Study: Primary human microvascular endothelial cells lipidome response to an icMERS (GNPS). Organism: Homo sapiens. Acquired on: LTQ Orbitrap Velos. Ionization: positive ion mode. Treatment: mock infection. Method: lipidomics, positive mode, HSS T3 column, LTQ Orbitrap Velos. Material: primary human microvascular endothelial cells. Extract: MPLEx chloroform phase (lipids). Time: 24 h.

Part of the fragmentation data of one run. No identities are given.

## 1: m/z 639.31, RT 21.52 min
    m/z (Th)    intensity
-------------------------
    369.1814            8
    393.0849            5
    394.0886            8
    395.0904            6
    526.1823           14
    527.1850           30
    582.2439           21
    583.2473          100
    611.3243            8
    639.3113           17

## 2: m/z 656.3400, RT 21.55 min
    m/z (Th)    intensity
-------------------------
    103.0386           28
    133.0853           11
    255.2314          100
    269.2466           64
    292.2010           16
    376.2580           31
    377.2622           30
    526.1696            9
    541.3706           11
    583.2482            8

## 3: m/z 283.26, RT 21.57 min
    m/z (Th)    intensity
-------------------------
    111.1196            8
    137.1837            7
    157.1878            5
    171.2187            8
    185.2006            9
    213.1563           13
    247.2327           40
    248.2391           54
    265.2627          100
    266.2569           86

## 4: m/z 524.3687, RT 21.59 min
    m/z (Th)    intensity
-------------------------
    184.0969           29
    469.1336           43
    506.3932          100
    507.3739            3

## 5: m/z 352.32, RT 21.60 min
    m/z (Th)    intensity
-------------------------
     95.0850           30
    109.1008           26
    123.1165           22
    137.1322           12
    141.1271           10
    161.1321            8
    307.2985           10
    317.2832           22
    335.2935          100
    352.3225           22

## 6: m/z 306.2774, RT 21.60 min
    m/z (Th)    intensity
-------------------------
    109.1008           15
    127.1114           27
    138.1274           12
    141.1272           15
    152.1430           19
    155.1427           12
    180.1743           24
    278.2833           13
    288.2677           16
    306.2784          100

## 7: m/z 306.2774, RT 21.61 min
    m/z (Th)    intensity
-------------------------
    127.1082           22
    141.1839           11
    166.1710           15
    180.1541           27
    194.1362           14
    204.1710            8
    208.1510           27
    218.2703            7
    278.3484            8
    288.2965          100

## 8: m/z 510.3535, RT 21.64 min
    m/z (Th)    intensity
-------------------------
    184.0673           23
    209.1542            4
    309.3402            2
    384.3188            4
    426.3758            3
    465.4011            3
    492.3699          100
    493.3338           27
    501.5115           46
    502.3817            3

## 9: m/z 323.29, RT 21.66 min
    m/z (Th)    intensity
-------------------------
     95.0600            6
    109.0887           11
    123.1143           16
    151.1567            7
    165.1720            8
    179.0847            5
    265.2323           20
    267.2648            7
    287.2899           19
    305.3042          100

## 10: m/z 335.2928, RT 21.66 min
    m/z (Th)    intensity
-------------------------
     95.0851           12
    109.1008           11
    121.1008            4
    123.1165            9
    135.1165            4
    137.1322            5
    149.0594            5
    151.1480            3
    317.2834           15
    335.2929          100

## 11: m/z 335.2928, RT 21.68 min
    m/z (Th)    intensity
-------------------------
    109.0559            8
    123.1025           11
    195.1520            8
    209.1325           10
    223.1574           10
    235.2046            8
    251.2207            9
    299.2608           17
    317.3201          100
    318.3416            8

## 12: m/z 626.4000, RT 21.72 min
    m/z (Th)    intensity
-------------------------
    135.0801           21
    173.0957           11
    253.1428            6
    285.1477           44
    308.2742           14
    309.2050           16
    341.2103          100
    460.4119            5
    502.4099            8
    615.5365            6

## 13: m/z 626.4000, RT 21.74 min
    m/z (Th)    intensity
-------------------------
    308.0814            5
    309.1111            4
    339.3149            3
    341.1828           46
    553.2799           20
    581.2639            9
    608.3784           10
    609.3936          100
    614.5565           15
    615.6299            6

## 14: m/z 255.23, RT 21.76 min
    m/z (Th)    intensity
-------------------------
    129.1421            2
    143.1562            4
    149.1976            2
    157.1129            6
    185.1313            8
    195.1422           23
    199.1392           10
    219.2296           26
    237.2306          100
    237.8464            4

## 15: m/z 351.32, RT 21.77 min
    m/z (Th)    intensity
-------------------------
    123.1629            8
    127.0826           14
    151.1250           13
    165.1470            6
    239.2990           65
    267.2964            5
    293.2911           10
    295.1557            9
    315.2905           15
    333.3416          100

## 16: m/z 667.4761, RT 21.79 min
    m/z (Th)    intensity
-------------------------
    313.3441            3
    341.8731            5
    357.2881            3
    363.9304            3
    547.0883           17
    614.9185            3
    637.2698            5
    649.7299            4
    650.5898           12
    659.1422          100

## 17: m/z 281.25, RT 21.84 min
    m/z (Th)    intensity
-------------------------
    151.1553           11
    165.1417           10
    183.1546           11
    197.2014           16
    207.1970           22
    211.1815           10
    235.2535           45
    245.2413           16
    263.2585          100
    264.2259           26

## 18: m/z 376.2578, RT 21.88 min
    m/z (Th)    intensity
-------------------------
     83.0896           16
    113.0571           33
    131.0552           94
    293.2405           51
    302.3067           23
    320.3229           15
    331.3850           18
    357.4162           27
    358.3803          100
    359.2691           35

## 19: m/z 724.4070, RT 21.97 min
    m/z (Th)    intensity
-------------------------
    637.4293           23
    638.4427           32
    661.6456           42
    665.5886           25
    675.5894           32
    705.6383           24
    706.6962          100
    707.6030           64
    715.5150           37
    716.1590           22

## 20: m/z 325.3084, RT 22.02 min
    m/z (Th)    intensity
-------------------------
    149.1591            5
    151.1606           13
    165.1556           18
    179.1938            6
    191.2028            8
    193.1706            8
    205.2302            6
    251.2670            5
    289.2968           34
    307.2724          100

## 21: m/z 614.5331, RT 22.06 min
    m/z (Th)    intensity
-------------------------
    140.1218            4
    363.2751            2
    460.4264           12
    475.4145           28
    476.3959            2
    501.4503            8
    502.4335          100
    503.4056            6
    599.5275            3

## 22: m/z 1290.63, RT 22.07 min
    m/z (Th)    intensity
-------------------------
    707.3518           34
   1131.3071           36
   1138.0157           37
   1140.2190           72
   1221.0731          100
   1234.0076           43
   1242.9701           54
   1253.0527           42
   1254.9862           91
   1273.6498           30

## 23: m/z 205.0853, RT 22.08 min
    m/z (Th)    intensity
-------------------------
    107.1110            3
    109.1507           11
    111.1419            2
    123.1673            5
    135.1666           29
    145.1394            4
    149.0410          100
    163.1712           10

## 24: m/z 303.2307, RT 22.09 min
    m/z (Th)    intensity
-------------------------
    135.0802            2
    149.0594            7
    149.0958            2
    173.0958           23
    177.0906            8
    191.1064            3
    201.1270           87
    215.1425            2
    219.1377            6
    303.2313          100

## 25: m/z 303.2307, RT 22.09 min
    m/z (Th)    intensity
-------------------------
    149.1181            9
    177.1058            6
    191.1122           12
    201.1510          100
    205.1539            4
    217.2249            5
    219.1603           18
    233.1493            7
    247.1885            6
    285.2351           39

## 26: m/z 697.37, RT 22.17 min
    m/z (Th)    intensity
-------------------------
    283.3326           39
    323.3151           55
    609.5422           17
    610.5097           49
    637.4142           71
    638.4406           14
    639.4052           67
    679.5555           37
    680.4626          100
    688.9109           18

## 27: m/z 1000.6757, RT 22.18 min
    m/z (Th)    intensity
-------------------------
     99.0436            4
    111.0437            3
    133.0857            5
    155.0699            2
    171.1376           24
    199.1688            4
    227.2001           28
    309.2778          100

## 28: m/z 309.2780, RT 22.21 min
    m/z (Th)    intensity
-------------------------
     97.1203           10
    109.1260           15
    123.0904           12
    137.1232           12
    151.1410           15
    165.1344           19
    207.1834           10
    251.2473           15
    273.2715           25
    291.3085          100

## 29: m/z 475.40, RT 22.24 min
    m/z (Th)    intensity
-------------------------
    209.1981            3
    321.3225           12
    363.2987           45
    364.2977            5
    401.2947            3
    403.3963            4
    419.2347          100
    457.4597            6
    460.4520           10

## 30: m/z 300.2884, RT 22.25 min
    m/z (Th)    intensity
-------------------------
     95.0849           16
     97.1005            6
    109.1009           10
    123.1165            6
    140.1431           17
    239.2358            9
    270.2787           10
    282.2784           49
    283.2625          100
    300.2905           85

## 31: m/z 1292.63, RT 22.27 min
    m/z (Th)    intensity
-------------------------
    457.4468           11
    463.3350           14
    646.4924           11
    664.6717           12
    851.5095           10
    974.6896          100
   1010.4716            9
   1022.6847            9
   1143.6030           11
   1247.0193           12

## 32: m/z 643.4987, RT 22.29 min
    m/z (Th)    intensity
-------------------------
    378.2472            8
    445.2661           13
    475.2785            7
    490.3983            9
    501.3279            4
    531.3646          100
    557.4506           27
    587.4521            5
    613.5073           10
    625.4637            5

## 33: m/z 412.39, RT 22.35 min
    m/z (Th)    intensity
-------------------------
    141.1485           13
    239.1155           17
    354.3783           18
    356.2950           20
    366.4521           10
    376.3651           37
    377.4457           15
    393.4344           17
    394.4014          100
    395.3066           60

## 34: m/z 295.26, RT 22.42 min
    m/z (Th)    intensity
-------------------------
    123.1196           12
    137.1180           11
    151.1630           15
    165.1449           10
    169.1528           12
    193.2461           14
    239.0703           13
    249.2749           25
    263.2381           14
    277.2822          100

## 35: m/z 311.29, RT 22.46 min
    m/z (Th)    intensity
-------------------------
    109.1278           12
    149.1865            7
    151.1776           16
    165.1601           16
    179.1661            8
    191.1484           15
    255.2448            6
    275.2715           46
    279.2215           15
    293.2416          100

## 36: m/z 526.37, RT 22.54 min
    m/z (Th)    intensity
-------------------------
    184.0574            8
    185.1073            4
    186.0659            2
    469.1398           20
    470.1310          100
    471.0779            8
    506.5713            2
    507.5318            5
    508.3898           49
    509.4373            5

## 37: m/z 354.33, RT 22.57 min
    m/z (Th)    intensity
-------------------------
    109.1215            8
    111.1364            7
    125.0886            5
    152.1891            7
    192.2157            6
    194.2370            8
    319.3538           36
    326.3926           26
    336.3822           52
    337.3518          100

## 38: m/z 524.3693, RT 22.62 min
    m/z (Th)    intensity
-------------------------
    184.0871           28
    469.1401           27
    506.3721          100
    507.1110            4

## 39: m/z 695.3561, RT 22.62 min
    m/z (Th)    intensity
-------------------------
    475.4026           10
    594.1368            6
    608.6866            6
    634.9128           10
    635.6586           17
    637.5265            9
    639.4317           10
    677.8307           20
    678.5507          100
    686.9364           53

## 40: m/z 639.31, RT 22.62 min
    m/z (Th)    intensity
-------------------------
    369.1818            6
    393.0861            4
    394.0889            9
    395.0912            6
    526.1830           14
    527.1856           31
    582.2448           22
    583.2480          100
    611.3250            5
    639.3115           17

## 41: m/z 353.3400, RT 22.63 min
    m/z (Th)    intensity
-------------------------
     95.0850           46
     97.1007           45
    109.1008          100
    111.1164           44
    123.1165           72
    135.1166           19
    137.1322           45
    149.1321           28
    151.1478           52
    191.1789           25

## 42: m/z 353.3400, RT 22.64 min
    m/z (Th)    intensity
-------------------------
     95.1022           33
    109.1112           67
    123.1024           60
    137.1053           38
    151.1474           78
    165.1344           40
    191.1941           40
    193.2139           67
    317.3096           75
    335.2847          100

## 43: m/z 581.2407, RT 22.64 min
    m/z (Th)    intensity
-------------------------
    147.1169            5
    239.0468            6
    295.1092            3
    337.0236           32
    393.0862           47
    394.0896            4
    469.1176           22
    525.1801           94
    526.1835           13
    581.2424          100

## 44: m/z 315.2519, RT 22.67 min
    m/z (Th)    intensity
-------------------------
     57.0350           13
    101.0371           73
    199.1124          100
    217.1400           16
    231.2331            3
    241.2287            2
    297.2503            8

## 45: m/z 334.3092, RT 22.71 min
    m/z (Th)    intensity
-------------------------
     95.0851           41
    109.1009           39
    123.1165           26
    127.1115           35
    141.1272           45
    155.1428           35
    169.1585           32
    180.1744           47
    306.3148           30
    334.3093          100

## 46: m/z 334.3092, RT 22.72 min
    m/z (Th)    intensity
-------------------------
    127.0875           12
    141.1387           19
    154.1985            7
    168.1397            6
    180.1946           10
    194.2147           11
    204.1880            6
    208.1592           22
    218.1977            8
    316.3309          100

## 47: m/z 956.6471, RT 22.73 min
    m/z (Th)    intensity
-------------------------
     99.0436            4
    111.0437            3
    133.0857            4
    155.0699            2
    171.1377           20
    199.1690            3
    227.2002           25
    309.2780          100
    310.2822            2

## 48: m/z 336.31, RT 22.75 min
    m/z (Th)    intensity
-------------------------
     95.0851            2
     97.1007            1
    109.1009            1
    112.0614           23
    123.1165            1
    163.0152            1
    224.1865           32
    301.2883            3
    319.2988            7
    336.3113          100

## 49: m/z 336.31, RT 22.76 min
    m/z (Th)    intensity
-------------------------
    112.0568           23
    163.0905            2
    212.2321            3
    224.1870          100
    226.1946            3
    280.3139            3
    301.3374           21
    318.2894           17
    319.3070           58
    320.0137            2

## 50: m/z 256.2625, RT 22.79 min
    m/z (Th)    intensity
-------------------------
    113.1141           15
    137.1719           17
    157.1255           13
    182.1686            9
    196.1469          100
    210.2186           10
    214.2482           19
    220.1597           17
    221.2533           24
    239.2334           83

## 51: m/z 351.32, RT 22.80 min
    m/z (Th)    intensity
-------------------------
    109.1193            5
    123.1062            3
    127.0848           15
    151.1768            7
    191.1660            5
    239.2004          100
    293.3137           10
    295.2119            3
    315.3901            7
    333.3356           39

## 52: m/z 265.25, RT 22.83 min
    m/z (Th)    intensity
-------------------------
     95.0850           15
     97.1007           14
    109.1008           15
    111.0801           10
    121.1009           12
    123.1165           11
    135.1166           11
    149.1321           10
    247.2416           17
    265.2515          100

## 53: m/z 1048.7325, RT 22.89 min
    m/z (Th)    intensity
-------------------------
    133.0856            9
    171.1375            2
    184.0729            4
    227.2000            2
    309.2779          100

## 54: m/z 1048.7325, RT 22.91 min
    m/z (Th)    intensity
-------------------------
    309.2755           70
    335.3492            4
    353.2868           11
    441.3708            7
    485.2880            4
    723.5311            5
    987.7054            5
    988.7598            5
   1031.1152           14
   1031.7815          100

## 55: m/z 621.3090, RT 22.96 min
    m/z (Th)    intensity
-------------------------
    353.2055           11
    508.5661            5
    509.3725            3
    561.5312            3
    565.2639          100
    566.2668           23
    575.5397            2
    603.5426            7
    604.4508            3
    612.2845            4

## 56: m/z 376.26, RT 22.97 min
    m/z (Th)    intensity
-------------------------
    113.0426            7
    131.0044           21
    293.1908            7
    302.2505            3
    320.2494            4
    331.2350            3
    357.3581            5
    358.2758           19
    359.2263            8
    376.2652          100

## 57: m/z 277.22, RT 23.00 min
    m/z (Th)    intensity
-------------------------
    123.1205           15
    137.1671           21
    149.1253           17
    165.2106           31
    175.0792           53
    179.1964           13
    193.2189           24
    203.2049           23
    221.2625           32
    259.2136          100

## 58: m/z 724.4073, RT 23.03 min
    m/z (Th)    intensity
-------------------------
    309.2520           38
    310.3331           19
    364.2539           14
    638.3466           25
    648.5966           15
    661.4612           16
    706.5463           45
    707.4499          100
    715.4314           35
    716.0365           18

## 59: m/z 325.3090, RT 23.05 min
    m/z (Th)    intensity
-------------------------
     95.0851           63
     97.1008           40
    109.1009          100
    111.1166           49
    123.1166           88
    137.1323           42
    151.1479           48
    165.1636           34
    307.2627           39
    325.3060           93

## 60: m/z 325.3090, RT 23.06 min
    m/z (Th)    intensity
-------------------------
    109.1223            7
    123.1036           10
    137.0971            7
    151.1726           11
    165.1866           14
    191.1668            7
    193.1921            6
    279.3034            5
    289.3489           31
    307.2731          100

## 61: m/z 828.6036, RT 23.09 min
    m/z (Th)    intensity
-------------------------
    309.2999           59
    335.2735            2
    353.2785            5
    441.3356            5
    767.5958            3
    768.6144            5
    811.0185           12
    811.6400          100

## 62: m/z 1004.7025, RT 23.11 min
    m/z (Th)    intensity
-------------------------
    309.3062           57
    335.3256            4
    353.3106            8
    397.3437            2
    441.3503            7
    485.4402            3
    679.4938            4
    943.7433            3
    944.8740            2
    987.7724          100

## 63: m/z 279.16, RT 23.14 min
    m/z (Th)    intensity
-------------------------
    149.0231          100

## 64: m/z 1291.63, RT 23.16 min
    m/z (Th)    intensity
-------------------------
    309.2590           39
    667.9844           47
    949.5854           45
    961.8919          100
    974.6166           41
   1060.2771           31
   1124.5286           39
   1168.4064           68
   1235.7971           32
   1274.1726           53

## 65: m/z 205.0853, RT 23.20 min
    m/z (Th)    intensity
-------------------------
    135.0831           45
    149.1025          100
    161.2062            4
    163.1765           15
    175.0946            2
    177.2036            7
    187.1863           18

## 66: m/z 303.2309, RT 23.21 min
    m/z (Th)    intensity
-------------------------
    149.0732           13
    177.1403            7
    191.1070           27
    201.1273          100
    205.2303            6
    217.1995            5
    219.1398           19
    233.2583           15
    247.1734            8
    285.2589           42

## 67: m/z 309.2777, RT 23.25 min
    m/z (Th)    intensity
-------------------------
    123.1014           10
    165.1722           17
    179.2011            8
    183.1437           11
    207.1935            9
    251.3069            8
    253.1127            7
    263.2601           12
    273.2671           19
    291.2709          100

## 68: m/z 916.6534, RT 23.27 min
    m/z (Th)    intensity
-------------------------
    227.1772            3
    309.2680           58
    335.2577            3
    353.2414            6
    441.2864            6
    637.3292           13
    855.6293            4
    856.6722           16
    898.9861           13
    899.6923          100

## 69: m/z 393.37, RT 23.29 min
    m/z (Th)    intensity
-------------------------
    109.1437           11
    123.1052            7
    151.1385           14
    191.1918            6
    193.2043            6
    233.1992            6
    337.1073           57
    357.4063           10
    375.3915          100
    376.3317           64

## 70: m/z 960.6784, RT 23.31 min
    m/z (Th)    intensity
-------------------------
    309.2588           56
    335.2811            3
    353.2496            7
    397.2231            2
    441.2866            6
    485.2789            3
    635.4160            3
    899.6137            3
    900.6291            4
    943.6285          100

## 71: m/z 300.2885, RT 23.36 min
    m/z (Th)    intensity
-------------------------
     95.0850            9
     97.1006            3
    109.1007            9
    123.1167            5
    239.2364           10
    270.2784            3
    282.2787           29
    282.3146            5
    283.2625           92
    300.2891          100

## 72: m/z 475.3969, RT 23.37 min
    m/z (Th)    intensity
-------------------------
    209.1674            4
    321.3156           28
    363.2993           88
    364.3294            5
    401.2288            3
    403.4206            8
    419.1997          100
    457.4326            6
    460.3936           23
    461.4510            3

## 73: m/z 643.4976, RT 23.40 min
    m/z (Th)    intensity
-------------------------
    378.2516           17
    445.3336           12
    475.3254           17
    490.3878           39
    531.3408          100
    557.4330           86
    587.4645           23
    613.5127           33
    625.5030           10
    626.5212           13

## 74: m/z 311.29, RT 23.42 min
    m/z (Th)    intensity
-------------------------
     95.0774            9
     97.0965           11
    109.1103           12
    123.0916           15
    137.1709            8
    151.1681           14
    165.1509           11
    191.1882           21
    275.2333           54
    293.2690          100

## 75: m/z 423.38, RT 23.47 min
    m/z (Th)    intensity
-------------------------
     95.0850           19
     97.1007           14
    109.1008           45
    111.1164           14
    123.1166           29
    137.1322           18
    151.1478           31
    367.2256           24
    387.3610           19
    405.3716          100

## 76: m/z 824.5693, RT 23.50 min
    m/z (Th)    intensity
-------------------------
    171.2140            3
    227.1878           11
    309.2880           32
    807.0355           12
    807.6603          100

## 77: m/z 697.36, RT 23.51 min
    m/z (Th)    intensity
-------------------------
    102.1272            2
    133.0856           13
    177.1121            2
    309.2780          100
    310.2816           48

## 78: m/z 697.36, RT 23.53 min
    m/z (Th)    intensity
-------------------------
    283.3265            3
    309.2651           39
    310.2837           23
    323.3655            4
    610.3635            7
    637.2567            9
    639.4723            7
    678.9453            7
    679.5953           56
    680.5289          100

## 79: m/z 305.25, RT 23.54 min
    m/z (Th)    intensity
-------------------------
     83.1173           16
    135.0770           31
    149.0951           23
    151.1113           21
    165.1444           31
    175.1366          100
    177.1625           22
    203.1761           18
    231.1787           14
    287.2430           81

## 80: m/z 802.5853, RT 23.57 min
    m/z (Th)    intensity
-------------------------
    283.2270           54
    327.2094            4
    415.2935            3
    503.3677            2
    690.4037            2
    741.5914            2
    766.6345            2
    784.9223           15
    785.6024          100
    786.5430            6

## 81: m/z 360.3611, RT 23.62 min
    m/z (Th)    intensity
-------------------------
     91.0538           24
    262.2160            1
    268.2993           44
    360.3615          100

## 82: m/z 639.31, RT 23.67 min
    m/z (Th)    intensity
-------------------------
    337.0231            3
    338.0265            3
    393.0853            5
    394.0890            8
    395.0909            8
    526.1826           15
    527.1852           33
    582.2446           21
    583.2476          100
    639.3103           14

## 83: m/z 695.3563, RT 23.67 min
    m/z (Th)    intensity
-------------------------
    441.7620            8
    608.3457           16
    611.9882           10
    635.5764           49
    637.3761           29
    639.3165           48
    659.4417           15
    677.8888           45
    678.5494          100
    686.9647           95

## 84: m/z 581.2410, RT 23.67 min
    m/z (Th)    intensity
-------------------------
    147.1170            6
    239.0470            7
    295.1093            4
    337.0237           35
    393.0864           52
    394.0896            6
    469.1180           22
    525.1804           88
    526.1837           19
    581.2427          100

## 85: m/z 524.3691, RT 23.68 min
    m/z (Th)    intensity
-------------------------
    141.0698           15
    169.0758            6
    184.0732           10
    227.0466           13
    239.0464           48
    283.1089            7
    337.0231           17
    393.0857            7
    413.0540           21
    469.1169          100

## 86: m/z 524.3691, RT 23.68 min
    m/z (Th)    intensity
-------------------------
    184.0987           13
    239.0563            3
    413.0935            2
    469.1464          100
    469.7633            3
    506.4329           46
    507.3893            6

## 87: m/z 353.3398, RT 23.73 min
    m/z (Th)    intensity
-------------------------
     95.1293           36
    109.1288           85
    123.1220           67
    137.1272           47
    151.1623          100
    165.1903           50
    191.2151           49
    193.2132           91
    317.3613           85
    335.3386           97

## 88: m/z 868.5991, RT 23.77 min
    m/z (Th)    intensity
-------------------------
    227.2103            3
    309.2946           41
    569.4398            2
    851.0236           11
    851.7002          100

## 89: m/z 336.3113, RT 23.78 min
    m/z (Th)    intensity
-------------------------
    112.1014           24
    140.9873            2
    163.1718            3
    224.1822          100
    301.2947            8
    318.3848            5
    319.3672           24

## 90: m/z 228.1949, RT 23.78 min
    m/z (Th)    intensity
-------------------------
     95.0851           54
     97.1007           20
    109.1008           52
    133.1009           17
    151.1478           15
    175.1478          100
    193.1583           62
    210.1849           62
    211.1690           28
    228.1952           56

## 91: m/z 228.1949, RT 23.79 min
    m/z (Th)    intensity
-------------------------
     95.0775            3
     97.1159            4
    109.1427            2
    129.1554            2
    151.1750            3
    175.1397           40
    193.1365           95
    210.2271           16
    211.1808          100

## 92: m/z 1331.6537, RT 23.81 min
    m/z (Th)    intensity
-------------------------
    309.3500           81
    538.1356           55
    609.0250           57
    723.1228           50
    940.7224           55
    970.3956           67
   1188.7209           55
   1285.8451           58
   1314.0343          100
   1314.9147           85

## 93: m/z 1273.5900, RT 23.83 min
    m/z (Th)    intensity
-------------------------
    469.1525            3
    525.1747           16
    581.2723           42
    637.3418          100

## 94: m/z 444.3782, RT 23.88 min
    m/z (Th)    intensity
-------------------------
    318.3238           39
    333.2820           10
    381.2129            8
    388.2767           43
    389.2100           18
    409.3403           20
    426.3388          100
    427.2911           99
    435.2661           18
    436.1120            9

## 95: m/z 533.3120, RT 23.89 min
    m/z (Th)    intensity
-------------------------
    378.3169           11
    419.3488           30
    420.3029           95
    421.3560           50
    473.2519           13
    475.3667           26
    487.4354           16
    497.4923           16
    515.4636          100
    516.4378           17

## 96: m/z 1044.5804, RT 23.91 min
    m/z (Th)    intensity
-------------------------
    227.2074           12
    283.2089            7
    309.2518            9
    524.2590            5
    741.5741            6
    877.6688            7
   1006.9249            5
   1009.7285            9
   1026.4260           15
   1027.7223          100

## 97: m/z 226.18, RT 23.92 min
    m/z (Th)    intensity
-------------------------
     95.0850           25
    107.0852           25
    131.0852           16
    163.1478           36
    173.1321           65
    180.1743           28
    191.1427           19
    208.1691           35
    209.1531           30
    226.1798          100

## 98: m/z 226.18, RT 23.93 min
    m/z (Th)    intensity
-------------------------
    163.1482            3
    173.1567           36
    191.1628           37
    208.1966          100
    209.1758           57

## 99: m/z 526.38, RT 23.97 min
    m/z (Th)    intensity
-------------------------
    104.1066           39
    105.1098           13
    184.0730          100
    185.0765           37
    186.0772           26
    239.0464            6
    469.1164            7
    470.1197           42
    508.3658           12
    526.3740           28

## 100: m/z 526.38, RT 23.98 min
    m/z (Th)    intensity
-------------------------
    184.1015           18
    185.0929            7
    186.0649            4
    465.2340            2
    470.1618           11
    506.4533            3
    507.5601           16
    508.4419          100
    509.3716            5
